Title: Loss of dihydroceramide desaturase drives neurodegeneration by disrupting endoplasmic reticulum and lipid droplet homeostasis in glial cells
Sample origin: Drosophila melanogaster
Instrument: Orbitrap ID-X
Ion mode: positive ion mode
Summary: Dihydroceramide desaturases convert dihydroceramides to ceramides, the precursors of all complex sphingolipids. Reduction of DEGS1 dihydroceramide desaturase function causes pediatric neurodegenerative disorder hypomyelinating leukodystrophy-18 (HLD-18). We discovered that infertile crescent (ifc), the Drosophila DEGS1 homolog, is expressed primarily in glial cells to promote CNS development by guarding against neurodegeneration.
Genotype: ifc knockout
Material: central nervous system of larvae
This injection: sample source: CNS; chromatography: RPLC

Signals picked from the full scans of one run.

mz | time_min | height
710.473 | 14.52 | 1.3e6
861.548 | 14.52 | 7.5e5
711.476 | 14.54 | 5.2e5
732.455 | 14.56 | 3.1e5
459.387 | 14.61 | 4.5e5
719.541 | 14.62 | 3.9e5
718.538 | 14.65 | 7.7e5
576.492 | 14.66 | 3.1e5
751.335 | 14.68 | 3.1e5
531.408 | 14.69 | 2.6e8
576.465 | 14.69 | 8.5e7
618.512 | 14.69 | 6.8e7
632.528 | 14.69 | 5.6e7
1061.807 | 14.69 | 3.1e7
1083.789 | 14.69 | 1.5e7
553.390 | 14.69 | 1.2e7
1106.865 | 14.69 | 1.0e7
604.497 | 14.69 | 1.0e7
1078.834 | 14.69 | 6.2e6
575.445 | 14.69 | 5.1e6
787.531 | 14.69 | 3.2e6
589.461 | 14.69 | 3.0e6
590.481 | 14.69 | 1.0e6
646.544 | 14.69 | 8.4e5
1099.763 | 14.69 | 8.3e5
570.367 | 14.69 | 5.6e5
345.209 | 14.69 | 5.3e5
1316.927 | 14.69 | 5.2e5
662.475 | 14.69 | 3.2e5
588.465 | 14.70 | 5.9e5
786.528 | 14.72 | 7.1e6
569.364 | 14.72 | 1.7e6
788.534 | 14.72 | 8.2e5
808.510 | 14.72 | 5.5e5
674.556 | 14.78 | 1.3e6
764.543 | 14.78 | 3.6e5
696.538 | 14.78 | 3.0e5
379.336 | 14.79 | 3.8e5
564.429 | 14.80 | 9.7e6
782.569 | 14.80 | 5.5e6
878.575 | 14.80 | 1.2e6
547.403 | 14.80 | 9.7e5
585.359 | 14.80 | 4.6e5
601.519 | 14.80 | 3.5e5
592.460 | 14.80 | 1.1e7
569.385 | 14.80 | 2.1e6
634.507 | 14.80 | 1.1e6
659.512 | 14.80 | 9.8e5
648.523 | 14.80 | 6.2e5
591.440 | 14.82 | 3.8e5
744.554 | 14.84 | 1.2e6
714.507 | 14.85 | 1.0e7
737.492 | 14.85 | 3.9e5
736.489 | 14.87 | 9.1e5
786.528 | 14.99 | 5.1e5
392.331 | 15.01 | 3.4e5
714.507 | 15.11 | 8.4e6
706.538 | 15.11 | 2.9e6
736.489 | 15.11 | 1.1e6
716.513 | 15.11 | 8.7e5
758.471 | 15.11 | 3.5e5
715.510 | 15.13 | 3.6e6
768.577 | 15.26 | 1.1e6
782.593 | 15.26 | 3.7e5
726.530 | 15.26 | 1.3e6
698.499 | 15.27 | 9.4e5
699.502 | 15.29 | 4.4e5
740.522 | 15.31 | 5.6e6
577.519 | 15.31 | 6.7e5
762.504 | 15.31 | 5.7e5
859.530 | 15.31 | 5.6e5
1472.067 | 15.31 | 3.6e5
854.575 | 15.32 | 2.2e6
882.606 | 15.32 | 3.6e5
838.552 | 15.32 | 3.6e5
833.674 | 15.32 | 3.4e5
733.588 | 15.32 | 3.1e5
777.594 | 15.33 | 6.5e5
819.658 | 15.33 | 4.7e5
732.553 | 15.35 | 1.1e8
754.535 | 15.35 | 6.1e6
1464.099 | 15.35 | 2.4e6
837.548 | 15.35 | 7.4e5
770.509 | 15.35 | 4.9e5
822.523 | 15.35 | 4.6e5
952.481 | 15.35 | 3.3e5
776.591 | 15.36 | 1.2e6
680.546 | 15.36 | 4.5e5
790.607 | 15.38 | 1.3e6
839.513 | 15.38 | 5.9e5
930.499 | 15.38 | 5.8e5
755.037 | 15.38 | 4.7e5
590.481 | 15.43 | 5.3e5
632.528 | 15.43 | 3.3e5
545.424 | 15.44 | 6.0e5
661.528 | 15.46 | 3.6e5
885.546 | 15.50 | 4.3e5
908.622 | 15.50 | 4.2e5
880.590 | 15.50 | 2.8e6
664.491 | 15.50 | 1.2e6
603.535 | 15.50 | 6.0e5
863.564 | 15.50 | 5.9e5
1490.114 | 15.50 | 4.9e5
781.052 | 15.52 | 3.7e5
758.569 | 15.53 | 1.3e8
764.534 | 15.53 | 4.3e5
845.674 | 15.53 | 6.3e5
859.689 | 15.54 | 4.6e5
817.625 | 15.55 | 5.9e5
759.604 | 15.55 | 4.9e5
802.606 | 15.55 | 1.5e6
780.551 | 15.56 | 5.8e6
762.527 | 15.56 | 3.4e6
850.251 | 15.56 | 1.4e6
758.610 | 15.56 | 9.5e5
796.525 | 15.56 | 4.9e5
784.509 | 15.57 | 4.2e5
878.282 | 15.57 | 3.4e5
816.622 | 15.58 | 1.1e6
956.514 | 15.61 | 5.3e5
865.528 | 15.61 | 4.6e5
978.496 | 15.61 | 3.1e5
848.538 | 15.61 | 3.0e5
864.640 | 15.61 | 3.7e5
810.525 | 15.67 | 1.9e6
758.610 | 15.67 | 5.3e5
832.507 | 15.67 | 4.3e5
833.601 | 15.69 | 8.5e5
603.535 | 15.69 | 6.6e5
1449.071 | 15.71 | 6.3e5
746.569 | 15.72 | 6.2e5
735.564 | 15.72 | 4.7e5
834.604 | 15.72 | 4.2e5
1251.838 | 15.72 | 3.2e5
690.507 | 15.73 | 4.0e7
788.543 | 15.73 | 2.6e7
1238.842 | 15.73 | 3.6e6
1210.812 | 15.73 | 2.9e6
1478.042 | 15.73 | 1.5e6
549.488 | 15.73 | 1.2e6
1380.005 | 15.73 | 1.2e6
1237.823 | 15.73 | 7.6e5
1448.068 | 15.73 | 6.9e5
777.612 | 15.73 | 6.3e5
791.627 | 15.73 | 4.4e5
1450.074 | 15.73 | 3.5e5
604.538 | 15.73 | 3.5e5
531.408 | 15.74 | 5.2e5
712.489 | 15.77 | 2.1e6
636.520 | 15.77 | 5.6e5
734.471 | 15.79 | 4.2e5
784.585 | 15.84 | 2.1e7
806.567 | 15.84 | 9.9e5
828.622 | 15.88 | 5.9e5
842.638 | 15.88 | 3.7e5
1432.036 | 15.92 | 1.8e6
803.627 | 15.92 | 6.5e5
817.643 | 15.92 | 6.1e5
716.522 | 15.93 | 4.4e7
663.543 | 15.93 | 9.8e6
738.504 | 15.93 | 2.8e6
575.503 | 15.93 | 9.1e5
1379.057 | 15.93 | 6.5e5
1454.018 | 15.93 | 5.4e5
761.580 | 15.93 | 4.1e5
522.524 | 15.93 | 3.9e5
685.525 | 15.96 | 7.3e5
746.569 | 16.00 | 2.4e6
700.528 | 16.03 | 4.1e5
760.486 | 16.05 | 7.1e5
531.408 | 16.06 | 4.8e5
604.497 | 16.16 | 3.1e5
559.439 | 16.16 | 3.1e5
742.538 | 16.19 | 1.7e7
764.520 | 16.19 | 2.2e6
772.585 | 16.19 | 9.8e5
786.502 | 16.19 | 6.2e5
1484.067 | 16.19 | 3.9e5
620.525 | 16.23 | 3.7e5
787.505 | 16.23 | 3.1e5
724.570 | 16.23 | 6.3e5
703.591 | 16.23 | 5.6e5
702.588 | 16.25 | 1.3e6
512.504 | 16.29 | 8.6e5
704.522 | 16.37 | 1.4e6
534.501 | 16.37 | 3.8e5
734.569 | 16.44 | 2.6e6
742.538 | 16.46 | 5.4e6
764.520 | 16.46 | 7.6e5
786.502 | 16.46 | 3.2e5
682.562 | 16.50 | 3.6e5
730.538 | 16.55 | 8.4e5
882.606 | 16.55 | 4.6e5
760.618 | 16.59 | 5.1e5
867.544 | 16.61 | 7.9e5
958.530 | 16.61 | 5.1e5
760.584 | 16.62 | 1.1e8
782.566 | 16.62 | 7.6e6
804.622 | 16.62 | 1.6e6
676.527 | 16.62 | 1.2e6
